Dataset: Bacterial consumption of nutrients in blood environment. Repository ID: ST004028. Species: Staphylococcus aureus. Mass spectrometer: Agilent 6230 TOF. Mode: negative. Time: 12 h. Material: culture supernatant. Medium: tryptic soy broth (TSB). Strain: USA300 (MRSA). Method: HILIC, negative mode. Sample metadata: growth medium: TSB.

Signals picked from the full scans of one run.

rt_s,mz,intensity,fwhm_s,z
626,102.956,6.5e4,97,-
627,61.988,1.9e5,110,-
627,134.865,1.1e5,105,-
627,134.890,8.2e4,89,1
628,210.967,5.4e4,59,1
629,957.969,1.0e5,137,-
630,80.975,1.3e6,96,-
630,82.971,4.3e5,96,-
635,955.971,3.0e5,137,-
636,429.128,9.5e4,8,1
639,676.305,5.0e4,9,1
640,286.070,4.3e5,9,1
640,364.086,3.9e5,9,1
640,488.192,1.4e5,9,1
640,313.089,7.8e4,10,1
641,660.310,8.1e4,8,1
643,208.971,8.4e4,83,-
643,956.974,6.2e4,137,-
647,532.236,8.5e4,6,1
650,300.086,4.2e5,7,1
650,378.102,2.7e5,7,1
650,502.208,1.4e5,7,1
650,275.123,1.3e5,6,1
650,327.105,7.8e4,7,1
656,580.309,8.9e5,6,1
656,638.268,4.8e4,6,1
656,818.407,4.6e4,6,1
658,698.310,7.7e4,8,1
665,96.960,1.6e5,66,-
665,295.049,1.1e5,74,-
665,170.943,8.3e4,27,1
666,373.065,1.5e5,26,-
667,197.962,7.8e4,27,1
667,322.068,4.9e4,36,-
672,342.163,4.7e4,6,1
678,263.090,2.6e5,5,1
678,341.107,1.4e5,5,1
678,465.212,1.0e5,5,1
680,303.122,5.9e4,5,1
680,673.315,5.0e4,4,1
681,190.038,2.7e5,7,1
681,392.160,2.4e5,6,1
681,217.056,7.2e4,6,1
682,268.054,1.2e6,10,1
682,687.419,3.2e5,5,1
682,381.138,1.5e5,6,-
682,524.248,1.2e5,7,1
682,422.215,7.4e4,8,-
682,477.282,7.2e4,4,1
683,309.131,1.1e6,8,1
684,574.335,1.1e6,5,1
684,688.329,1.0e5,3,1
684,387.224,8.0e4,6,1
685,328.173,6.0e4,9,1
686,154.061,1.2e6,10,1
686,267.145,5.0e5,8,-
686,268.144,8.2e4,6,1
687,567.332,7.8e4,8,1
687,521.325,6.9e4,7,1
687,347.215,6.1e4,9,1
688,173.103,2.3e5,9,1
688,557.304,1.3e5,6,1
688,759.425,8.3e4,8,1
688,287.096,6.6e4,6,1
688,393.220,4.8e4,8,1
689,413.250,6.8e4,6,-
691,555.350,6.4e5,5,1
691,241.093,5.0e5,4,1
691,258.181,2.6e5,5,1
691,431.181,1.5e5,4,-
691,324.166,1.3e5,5,1
691,354.177,1.3e5,6,1
691,420.234,9.8e4,6,1
691,372.174,8.5e4,5,-
691,274.140,8.4e4,5,1
691,509.197,6.2e4,4,-
691,433.180,5.7e4,5,1
691,633.301,5.2e4,4,-
691,294.158,4.8e4,4,-
692,359.228,2.7e5,4,1
692,395.204,2.0e5,9,1
692,511.323,4.7e4,8,1
693,253.129,2.2e5,6,1
693,225.098,1.9e5,6,1
693,345.213,1.7e5,9,1
693,158.980,6.4e4,6,-
693,358.158,6.2e4,7,-
694,244.165,5.0e5,6,1
694,315.202,6.5e4,11,1
694,259.077,5.3e4,6,1
695,364.198,1.7e6,7,1
695,478.191,9.4e4,8,1
695,500.174,5.3e4,7,1
696,331.197,9.1e4,6,1
696,465.245,6.4e4,7,1
697,487.287,3.2e5,7,1
697,405.177,5.4e4,8,-
698,145.097,3.5e5,10,1
698,547.288,1.4e5,7,1
698,281.072,1.3e5,11,1
698,373.191,1.0e5,7,1
698,295.049,9.9e4,11,-
698,435.235,7.6e4,7,1
698,305.078,6.1e4,14,-
698,313.184,4.8e4,8,1
699,237.090,8.4e5,18,1
699,291.202,2.9e5,8,1
699,451.230,1.6e5,8,1
699,255.108,1.4e5,7,1
699,191.102,7.9e4,11,1
699,181.073,7.9e4,11,1
699,301.187,6.0e4,8,1
699,527.317,5.5e4,6,1
700,180.972,1.1e5,16,1
700,406.218,8.0e4,11,1
700,154.061,6.7e4,11,1
700,632.340,6.7e4,7,-
702,307.150,5.6e5,16,1
702,343.127,2.2e5,16,1
703,331.161,9.2e4,5,-
703,381.188,6.2e4,17,-
704,246.145,5.3e5,9,1
704,225.098,3.0e5,8,1
704,282.121,2.4e5,7,1
704,360.138,9.4e4,8,-
704,484.243,5.0e4,8,1
704,526.251,4.7e4,13,-
705,444.228,5.6e5,14,1
705,412.255,1.2e5,10,1
706,216.134,2.6e5,7,1
706,421.143,1.0e5,15,1
706,373.065,9.1e4,24,-
707,549.278,2.2e5,8,1
707,644.308,1.5e5,8,1
707,252.111,1.3e5,7,1
707,366.138,1.3e5,7,-
707,330.127,8.7e4,7,-
708,268.105,1.2e5,10,1
708,232.129,9.2e4,8,-
708,545.259,6.5e4,16,-
708,288.122,5.2e4,7,-
710,558.221,1.4e5,8,1
710,480.205,9.3e4,10,1
712,302.100,1.6e5,8,1
712,292.071,4.8e4,8,-
716,515.265,5.1e4,12,1
718,170.832,3.6e5,10,1
718,168.835,2.4e5,10,-
718,174.827,1.4e5,10,-
727,483.292,8.1e4,13,1
735,718.352,6.3e4,9,1
736,469.277,9.2e4,14,1
742,677.336,3.5e5,7,1
747,160.841,5.9e5,34,-
747,162.838,5.4e5,33,1
751,300.122,1.5e5,8,1
752,378.138,2.3e5,8,1
755,96.960,2.5e5,23,1
755,208.972,1.3e5,33,1
765,318.132,1.8e5,5,1
765,652.341,1.6e5,4,1
765,870.414,8.5e4,4,1
765,659.372,5.5e4,5,1
765,515.319,5.1e4,5,1
765,801.409,5.1e4,5,1
766,282.156,2.8e5,5,1
766,396.149,8.0e4,5,-
767,373.065,1.1e5,23,1
767,395.240,6.9e4,5,-
767,431.217,4.6e4,5,1
769,248.959,5.2e5,14,1
769,492.293,1.4e5,4,1
770,342.179,5.6e4,4,1
770,420.195,5.0e4,4,-
773,516.231,2.5e5,5,1
774,647.272,7.9e4,5,1
782,629.352,7.0e4,5,1
788,256.954,2.5e5,27,1
788,1149.580,1.0e5,7,1
788,178.976,9.6e4,21,1
788,206.971,8.4e4,20,1
788,230.954,6.1e4,21,1
788,228.965,5.2e4,12,-
790,306.936,8.6e4,148,1
791,240.959,8.4e4,40,1
792,290.941,6.0e4,108,-
792,228.967,4.8e4,11,-
824,257.818,1.1e5,140,-
890,208.932,5.1e4,9,-
911,208.932,4.8e4,11,-
925,160.841,4.9e5,139,1
925,255.821,1.2e5,140,-
927,164.835,1.4e5,139,1
928,170.832,5.1e4,118,-
937,197.962,1.3e5,19,-
946,208.971,2.6e5,279,-
978,208.934,1.2e5,153,-
